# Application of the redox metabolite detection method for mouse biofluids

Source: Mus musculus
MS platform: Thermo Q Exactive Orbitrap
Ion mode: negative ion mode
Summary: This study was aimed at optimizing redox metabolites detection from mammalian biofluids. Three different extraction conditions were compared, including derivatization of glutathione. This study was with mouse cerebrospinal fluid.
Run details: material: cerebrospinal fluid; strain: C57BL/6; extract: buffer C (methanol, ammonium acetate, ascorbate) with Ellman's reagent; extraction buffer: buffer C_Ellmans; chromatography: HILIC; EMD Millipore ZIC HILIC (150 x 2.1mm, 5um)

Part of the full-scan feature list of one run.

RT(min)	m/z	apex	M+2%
5.51	179.996	7.8e4	-
5.51	200.175	6.9e4	-
5.51	228.008	6.5e4	-
5.53	395.001	3.9e5	-
5.54	143.108	6.7e5	-
5.54	137.105	4.5e5	-
5.54	99.009	2.8e5	-
5.54	258.000	1.9e5	-
5.54	395.016	1.4e5	-
5.54	395.177	9.4e4	-
5.54	83.014	8.9e4	-
5.54	118.041	8.7e4	-
5.54	395.024	8.1e4	-
5.54	258.008	7.8e4	-
5.54	165.997	6.9e4	-
5.54	395.055	6.4e4	-
5.54	394.886	6.0e4	-
5.54	250.145	5.6e4	-
5.58	416.949	8.3e5	13
5.58	261.509	6.1e4	-
5.59	139.990	1.1e6	-
5.59	87.885	1.0e6	-
5.59	140.982	9.7e5	-
5.59	289.039	9.3e5	-
5.59	586.995	8.7e5	-
5.59	242.983	8.5e5	-
5.59	87.884	8.4e5	-
5.59	227.006	8.0e5	-
5.59	98.743	6.8e5	-
5.59	594.981	6.6e5	-
5.59	321.987	6.5e5	-
5.59	398.959	5.9e5	-
5.59	277.997	4.8e5	-
5.59	230.983	4.5e5	-
5.59	244.974	4.1e5	-
5.59	277.977	4.0e5	-
5.59	233.982	4.0e5	-
5.59	215.996	3.9e5	-
5.59	277.945	3.8e5	-
5.59	531.946	3.7e5	-
5.59	216.980	3.6e5	-
5.59	185.969	3.3e5	-
5.59	168.985	3.3e5	-
5.59	175.010	3.2e5	-
5.59	458.912	3.1e5	-
5.59	87.997	3.1e5	-
5.59	292.966	3.0e5	-
5.59	410.962	3.0e5	-
5.59	261.974	3.0e5	-
5.59	593.985	2.8e5	-
5.59	130.088	2.8e5	-
5.59	365.977	2.7e5	-
5.59	245.983	2.6e5	-
5.59	228.980	2.6e5	-
5.59	396.936	2.4e5	-
5.59	201.992	2.4e5	-
5.59	372.958	2.3e5	-
5.59	126.969	2.2e5	-
5.59	162.003	2.2e5	-
5.59	834.907	2.1e5	-
5.59	381.984	2.1e5	-
5.59	422.998	2.0e5	-
5.59	379.008	2.0e5	-
5.59	343.969	2.0e5	-
5.59	228.952	1.9e5	-
5.59	154.997	1.9e5	-
5.59	234.970	1.7e5	-
5.59	338.960	1.7e5	-
5.59	822.916	1.7e5	-
5.59	381.972	1.6e5	-
5.59	78.906	1.5e5	-
5.59	301.013	1.4e5	-
5.59	288.042	1.4e5	-
5.59	264.162	1.3e5	-
5.59	214.988	1.3e5	-
5.59	588.992	1.3e5	-
5.59	201.002	1.2e5	-
5.59	278.985	1.2e5	-
5.59	151.994	1.1e5	-
5.59	198.986	1.1e5	-
5.59	246.019	1.0e5	-
5.59	323.982	9.2e4	-
5.59	145.051	8.7e4	-
5.59	158.127	8.3e4	-
5.59	75.009	5.9e4	-
5.64	137.105	4.9e5	-
5.64	166.055	1.4e5	-
5.64	236.005	7.3e4	-
5.66	143.072	8.6e4	-
5.69	187.042	1.0e6	-
5.69	186.046	2.2e5	-
5.69	288.054	1.2e5	-
5.69	277.945	1.1e5	-
5.69	288.918	9.9e4	-
5.69	87.996	8.5e4	-
5.69	266.152	5.6e4	-
5.69	228.008	5.4e4	-
5.69	583.017	5.4e4	-
5.71	394.988	9.4e5	13
5.71	99.009	2.8e5	-
